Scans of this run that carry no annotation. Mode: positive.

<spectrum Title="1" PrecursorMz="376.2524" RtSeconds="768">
<moz>147.112 209.128 292.204 293.180 294.188 302.184 303.196 358.250 376.257</moz>
<height>4 9 20 17 4 17 10 4 100</height>
</spectrum>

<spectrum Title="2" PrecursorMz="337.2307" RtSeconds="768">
<moz>69.070 81.071 107.084 109.101 119.084 121.066 135.080 161.096 175.113 177.129 189.129 199.151 273.221 301.214</moz>
<height>12 15 14 21 11 25 100 42 42 13 13 11 28 16</height>
</spectrum>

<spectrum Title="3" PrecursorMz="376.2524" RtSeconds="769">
<moz>80.046 209.132 210.122 218.123 275.186 276.169 292.200 293.184 294.185 302.185 303.180 355.192</moz>
<height>12 70 14 16 19 13 79 87 19 100 29 13</height>
</spectrum>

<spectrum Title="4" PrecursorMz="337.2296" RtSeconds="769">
<moz>81.069 95.084 97.102 107.084 109.101 121.065 135.080 147.117 161.095 163.113 175.112 177.128 273.219 301.221</moz>
<height>19 22 15 17 19 36 100 16 23 13 53 17 27 13</height>
</spectrum>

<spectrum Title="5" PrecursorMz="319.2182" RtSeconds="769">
<moz>69.068 97.101 109.099 121.066 135.080 147.116 149.096 161.096 162.098 173.097 175.111 176.114 189.125 273.220</moz>
<height>9 27 18 30 50 12 10 100 26 20 95 33 20 23</height>
</spectrum>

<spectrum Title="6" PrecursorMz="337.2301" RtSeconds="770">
<moz>81.069 95.085 97.101 107.086 109.100 121.066 135.080 161.096 173.102 175.111 189.127 203.144 273.220 301.217</moz>
<height>19 17 17 13 22 27 100 31 10 43 9 12 25 10</height>
</spectrum>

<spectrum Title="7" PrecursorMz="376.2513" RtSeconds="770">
<moz>208.140 209.128 210.134 218.123 219.111 274.189 275.172 292.202 293.187 302.186 302.288 303.187 358.256 359.253</moz>
<height>6 41 9 6 6 7 16 71 67 100 7 15 11 7</height>
</spectrum>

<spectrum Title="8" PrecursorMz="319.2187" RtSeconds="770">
<moz>97.100 105.070 107.084 121.063 133.101 135.080 161.098 162.102 173.094 175.112 176.118 189.126 273.218 301.215</moz>
<height>14 16 16 34 12 67 56 13 14 100 17 17 26 13</height>
</spectrum>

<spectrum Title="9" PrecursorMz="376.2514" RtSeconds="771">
<moz>126.057 208.141 209.129 210.110 218.130 219.110 275.175 292.200 293.187 294.187 302.187 303.190 358.247 359.243</moz>
<height>6 6 48 9 12 7 9 90 73 11 100 19 21 8</height>
</spectrum>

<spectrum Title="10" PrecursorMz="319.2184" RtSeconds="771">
<moz>81.070 95.086 97.102 105.069 109.101 121.063 133.102 135.080 136.083 161.097 162.095 175.111 176.116 273.221</moz>
<height>12 16 24 14 22 50 16 100 14 62 15 91 23 26</height>
</spectrum>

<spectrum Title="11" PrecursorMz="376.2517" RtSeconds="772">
<moz>209.129 210.136 218.127 275.177 292.204 293.187 294.189 302.184 303.188 358.247</moz>
<height>40 6 7 17 57 64 8 100 18 18</height>
</spectrum>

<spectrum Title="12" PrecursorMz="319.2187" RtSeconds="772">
<moz>97.100 105.069 107.085 109.096 119.085 121.063 133.103 135.079 161.096 162.104 163.108 175.110 176.113 273.216</moz>
<height>14 11 15 21 11 37 16 100 66 16 13 87 19 24</height>
</spectrum>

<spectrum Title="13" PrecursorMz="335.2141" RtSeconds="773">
<moz>95.086 109.101 113.097 121.066 133.103 135.082 141.091 159.115 161.094 163.111 175.112 177.128 189.127 273.220</moz>
<height>61 40 32 49 28 100 24 37 79 23 100 56 33 42</height>
</spectrum>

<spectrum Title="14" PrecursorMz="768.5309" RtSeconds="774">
<moz>125.114 376.259 376.422 377.261 377.390 378.280 393.286 394.284 395.292 396.299 439.224</moz>
<height>2 100 4 22 3 4 63 13 6 2 2</height>
</spectrum>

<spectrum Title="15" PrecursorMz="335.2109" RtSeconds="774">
<moz>81.070 93.070 95.085 97.101 107.083 113.096 121.063 135.080 151.079 159.112 161.096 173.095 175.112 177.128</moz>
<height>31 29 47 19 23 38 37 100 19 23 73 29 59 50</height>
</spectrum>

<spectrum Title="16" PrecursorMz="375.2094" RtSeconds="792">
<moz>67.056 83.049 84.051 95.049 163.146 173.134 175.146 191.143 201.131 202.133 269.190 297.182 302.184 315.193</moz>
<height>19 60 13 100 12 14 14 27 57 13 11 18 18 32</height>
</spectrum>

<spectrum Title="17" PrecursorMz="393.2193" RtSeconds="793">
<moz>95.049 119.086 133.102 175.149 191.145 192.148 201.128 203.142 219.142 220.141 251.155 297.171 376.258 377.258</moz>
<height>25 13 26 18 52 11 35 11 26 11 10 42 100 33</height>
</spectrum>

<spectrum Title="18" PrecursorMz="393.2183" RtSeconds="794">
<moz>83.047 95.049 119.084 133.101 175.149 191.142 192.145 201.127 219.135 251.168 297.166 298.168 376.260 377.267</moz>
<height>17 43 20 45 24 86 24 83 79 16 70 19 100 24</height>
</spectrum>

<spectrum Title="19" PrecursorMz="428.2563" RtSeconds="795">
<moz>95.049 95.085 113.095 175.148 191.144 201.129 219.139 237.149 255.162 297.176 298.182 315.194 333.205 375.216</moz>
<height>61 21 66 42 58 100 52 39 21 76 18 42 21 52</height>
</spectrum>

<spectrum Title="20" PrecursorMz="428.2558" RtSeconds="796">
<moz>95.050 95.085 113.095 133.100 175.148 191.143 201.127 219.137 237.147 269.189 297.174 315.192 333.203 375.216</moz>
<height>84 26 92 32 30 90 100 57 46 30 92 72 29 50</height>
</spectrum>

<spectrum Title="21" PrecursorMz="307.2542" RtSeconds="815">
<moz>69.068 81.069 93.072 95.086 105.069 119.085 133.100 135.116 145.101 147.114 159.116 161.130 163.151 173.131</moz>
<height>32 51 17 44 55 89 35 37 69 41 100 47 18 38</height>
</spectrum>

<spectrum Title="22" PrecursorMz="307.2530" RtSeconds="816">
<moz>69.070 81.070 93.072 95.085 105.070 107.085 109.100 119.085 133.101 137.096 145.102 159.117 160.121 161.134</moz>
<height>26 49 22 39 47 31 32 100 24 24 37 92 25 35</height>
</spectrum>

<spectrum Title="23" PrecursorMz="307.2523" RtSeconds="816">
<moz>69.070 81.071 95.085 105.069 109.101 119.084 121.101 131.084 133.100 145.102 147.116 149.132 159.116 161.132</moz>
<height>23 43 47 45 27 92 24 20 22 37 33 35 100 31</height>
</spectrum>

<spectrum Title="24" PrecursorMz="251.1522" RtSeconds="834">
<moz>67.055 81.071 85.059 95.013 96.014 105.069 151.075 177.076</moz>
<height>6 10 10 100 15 5 5 6</height>
</spectrum>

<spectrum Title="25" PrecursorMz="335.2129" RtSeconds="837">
<moz>81.071 93.069 95.085 107.088 109.103 137.068 151.076 159.116 161.095 163.109 173.100 175.112 191.103 289.216</moz>
<height>18 35 28 16 25 20 100 20 20 25 18 51 55 41</height>
</spectrum>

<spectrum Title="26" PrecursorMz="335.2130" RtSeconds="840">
<moz>81.070 95.085 107.085 109.101 123.082 135.079 137.060 151.075 161.097 163.112 165.164 175.111 191.106 289.222</moz>
<height>26 30 17 29 16 18 23 100 22 23 20 40 49 28</height>
</spectrum>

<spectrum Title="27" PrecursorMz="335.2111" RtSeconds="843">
<moz>81.069 95.085 97.100 109.100 111.043 121.102 123.117 137.064 151.075 159.118 173.096 175.112 191.106 289.219</moz>
<height>27 41 25 36 19 18 16 21 100 17 23 41 37 44</height>
</spectrum>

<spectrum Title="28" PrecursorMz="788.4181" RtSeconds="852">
<moz>131.046 149.064 191.052 253.079 271.092 272.097 275.268 293.100 294.100 303.235 321.242 322.249 466.287 696.710</moz>
<height>12 14 6 8 20 4 3 5 3 19 100 21 4 3</height>
</spectrum>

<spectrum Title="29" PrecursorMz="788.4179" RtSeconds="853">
<moz>121.066 122.065 131.049 149.058 243.099 253.083 271.098 272.092 303.233 304.231 321.242 322.247 323.253 416.146</moz>
<height>4 3 16 13 5 3 22 4 27 6 100 24 4 3</height>
</spectrum>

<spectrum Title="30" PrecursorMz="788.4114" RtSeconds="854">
<moz>131.049 149.060 271.092 272.100 293.099 303.229 304.229 321.243 322.243 323.267 405.146 433.154</moz>
<height>8 9 13 2 3 16 3 100 16 2 2 3</height>
</spectrum>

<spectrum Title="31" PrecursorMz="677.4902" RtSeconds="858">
<moz>111.081 149.137 277.215 278.216 278.261 279.213 303.231 304.232 321.241 322.243 338.235 399.796 603.727</moz>
<height>5 6 100 16 11 4 21 5 27 5 7 4 5</height>
</spectrum>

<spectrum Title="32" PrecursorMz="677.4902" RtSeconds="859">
<moz>277.215 278.219 279.223 303.227 304.247 305.259 321.242 322.244 336.235 485.776 494.282</moz>
<height>100 38 8 11 5 4 43 15 4 5 4</height>
</spectrum>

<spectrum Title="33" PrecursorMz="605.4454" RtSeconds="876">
<moz>81.069 121.106 149.131 159.119 161.129 163.150 173.133 174.144 229.200 255.208 257.223 303.233 304.231 569.426</moz>
<height>12 16 25 11 15 11 58 13 18 11 24 100 34 12</height>
</spectrum>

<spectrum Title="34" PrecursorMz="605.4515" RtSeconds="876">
<moz>109.101 119.085 121.102 135.113 149.130 173.133 174.132 227.170 255.212 257.222 301.211 303.232 304.231 587.433</moz>
<height>7 14 11 8 21 21 7 6 7 12 13 100 26 7</height>
</spectrum>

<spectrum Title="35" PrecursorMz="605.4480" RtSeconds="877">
<moz>81.070 95.084 109.103 119.082 121.100 149.134 163.141 173.131 229.191 257.228 301.216 303.229 304.235 587.446</moz>
<height>10 8 8 9 12 20 8 25 7 12 9 100 19 8</height>
</spectrum>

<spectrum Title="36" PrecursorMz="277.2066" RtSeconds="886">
<moz>67.057 77.037 79.054 81.069 91.054 93.069 95.085 105.073 107.086 109.101 121.101 133.102 135.118 149.132</moz>
<height>10 7 58 21 30 100 14 13 45 10 32 12 16 8</height>
</spectrum>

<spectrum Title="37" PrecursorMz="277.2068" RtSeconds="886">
<moz>67.052 69.070 79.054 81.070 91.053 93.070 94.074 95.085 105.071 107.086 109.100 121.101 133.100 135.120</moz>
<height>34 20 85 44 23 100 18 45 17 60 21 40 21 31</height>
</spectrum>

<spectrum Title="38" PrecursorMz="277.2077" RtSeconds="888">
<moz>67.056 69.070 79.053 81.069 91.053 93.069 95.088 105.068 107.087 109.102 119.084 121.100 133.104 135.119</moz>
<height>14 13 53 34 18 100 16 16 19 11 14 23 12 24</height>
</spectrum>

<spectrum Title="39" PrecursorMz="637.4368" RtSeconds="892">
<moz>135.084 149.134 219.175 255.212 257.195 273.221 274.223 283.206 301.215 302.218 303.218 319.225 320.226 320.313</moz>
<height>3 3 7 3 2 7 3 7 98 21 3 100 20 3</height>
</spectrum>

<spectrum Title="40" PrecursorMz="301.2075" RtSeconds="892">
<moz>81.071 93.070 95.085 105.069 107.086 109.101 121.100 133.103 135.081 139.074 159.116 161.130 163.149 175.113</moz>
<height>49 60 65 62 74 59 68 42 100 49 70 44 43 64</height>
</spectrum>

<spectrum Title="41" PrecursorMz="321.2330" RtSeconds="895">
<moz>81.070 95.085 107.085 109.100 119.085 121.099 133.100 135.079 135.114 145.101 147.116 149.132 159.116 161.132</moz>
<height>72 100 76 78 49 54 49 80 52 55 54 42 46 53</height>
</spectrum>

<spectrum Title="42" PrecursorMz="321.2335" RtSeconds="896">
<moz>81.069 93.071 95.085 105.069 107.085 109.101 119.085 121.100 135.080 135.116 147.116 159.116 161.132 257.222</moz>
<height>74 38 100 48 55 74 44 53 78 43 53 64 57 40</height>
</spectrum>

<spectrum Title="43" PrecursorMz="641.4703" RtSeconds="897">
<moz>147.122 203.145 257.226 275.239 276.230 285.220 286.217 303.231 304.233 321.239 322.241</moz>
<height>2 2 2 9 3 8 2 100 22 82 14</height>
</spectrum>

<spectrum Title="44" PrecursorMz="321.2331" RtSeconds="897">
<moz>81.069 95.086 105.070 107.085 109.101 119.084 121.101 123.116 135.080 147.116 159.117 161.132 177.125 275.234</moz>
<height>68 100 40 57 60 46 43 46 58 66 51 48 40 45</height>
</spectrum>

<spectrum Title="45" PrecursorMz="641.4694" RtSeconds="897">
<moz>257.223 267.202 275.235 285.222 303.231 304.233 321.241 322.245 323.243</moz>
<height>2 2 9 7 100 20 87 17 2</height>
</spectrum>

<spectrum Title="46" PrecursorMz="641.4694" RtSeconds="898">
<moz>275.234 276.238 285.218 286.227 303.230 304.232 321.241 322.247 323.243</moz>
<height>11 3 7 3 100 18 86 16 3</height>
</spectrum>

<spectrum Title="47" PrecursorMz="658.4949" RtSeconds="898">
<moz>303.231 304.237 321.241 322.245 323.250 338.268 341.200</moz>
<height>21 4 100 21 2 6 2</height>
</spectrum>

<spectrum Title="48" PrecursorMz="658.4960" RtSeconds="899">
<moz>303.232 304.232 321.241 322.245 338.264</moz>
<height>22 4 100 20 7</height>
</spectrum>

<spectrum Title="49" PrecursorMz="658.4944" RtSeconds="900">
<moz>303.230 304.238 321.241 322.244 323.250 338.268</moz>
<height>19 5 100 20 3 9</height>
</spectrum>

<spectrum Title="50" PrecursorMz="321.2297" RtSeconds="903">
<moz>81.069 95.084 105.070 107.085 109.101 119.084 121.063 121.101 135.080 135.115 147.115 159.116 161.132 275.236</moz>
<height>87 100 51 66 63 55 41 47 61 40 67 52 66 46</height>
</spectrum>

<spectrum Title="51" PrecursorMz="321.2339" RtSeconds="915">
<moz>81.069 95.085 105.069 107.084 109.100 119.084 121.100 135.080 135.117 147.116 149.131 159.117 161.133 257.225</moz>
<height>88 100 43 65 75 46 52 49 43 69 60 56 60 50</height>
</spectrum>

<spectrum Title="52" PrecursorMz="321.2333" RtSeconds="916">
<moz>81.069 95.085 97.100 107.085 109.101 119.085 121.101 123.116 135.080 147.116 149.132 159.117 161.131 257.226</moz>
<height>82 100 41 56 59 42 45 44 52 54 43 43 51 44</height>
</spectrum>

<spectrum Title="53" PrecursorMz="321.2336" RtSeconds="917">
<moz>81.069 95.085 105.070 107.085 109.101 119.085 121.101 135.080 147.116 149.132 159.116 161.132 257.225 275.236</moz>
<height>84 100 45 69 64 50 47 57 59 46 50 58 53 45</height>
</spectrum>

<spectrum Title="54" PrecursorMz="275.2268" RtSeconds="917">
<moz>69.069 81.069 93.070 95.085 105.068 107.087 109.101 119.085 121.099 123.118 135.112 145.102 149.133 161.135</moz>
<height>32 100 44 75 33 44 43 29 32 27 32 36 35 33</height>
</spectrum>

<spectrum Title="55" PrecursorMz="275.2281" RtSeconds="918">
<moz>69.070 81.070 93.070 95.085 105.069 107.085 109.102 119.084 121.066 121.101 133.101 135.082 147.117 257.225</moz>
<height>32 100 42 95 41 62 48 49 31 44 35 31 40 37</height>
</spectrum>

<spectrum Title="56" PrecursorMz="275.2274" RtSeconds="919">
<moz>69.069 79.053 81.070 93.069 95.086 105.070 107.087 109.100 119.085 121.065 121.100 135.081 147.115 161.132</moz>
<height>36 31 100 49 93 41 67 41 43 34 53 32 38 30</height>
</spectrum>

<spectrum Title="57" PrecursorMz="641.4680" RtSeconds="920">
<moz>257.224 275.234 285.219 303.230 304.235 305.237 321.240 322.243</moz>
<height>2 11 7 95 20 2 100 20</height>
</spectrum>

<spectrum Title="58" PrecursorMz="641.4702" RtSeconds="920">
<moz>257.225 275.235 276.241 285.219 303.231 304.234 305.241 321.241 322.244</moz>
<height>2 10 2 6 99 21 2 100 21</height>
</spectrum>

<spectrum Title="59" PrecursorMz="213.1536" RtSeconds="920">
<moz>105.068 128.063 131.083 143.084 156.094 157.097 159.117 169.100 169.142 171.117 172.122 173.094 183.114 213.157</moz>
<height>6 11 9 17 23 12 5 5 5 100 11 5 6 7</height>
</spectrum>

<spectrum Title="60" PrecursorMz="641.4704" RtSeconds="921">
<moz>275.234 285.221 303.231 304.234 305.238 321.241 322.246 323.248</moz>
<height>10 6 93 18 2 100 20 2</height>
</spectrum>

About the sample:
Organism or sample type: Eremophila verticillata
Mass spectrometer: micrOTOF-Q II
Phylogenetic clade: h3
Material: leaf extract
Setting: southwestern temperate
Study: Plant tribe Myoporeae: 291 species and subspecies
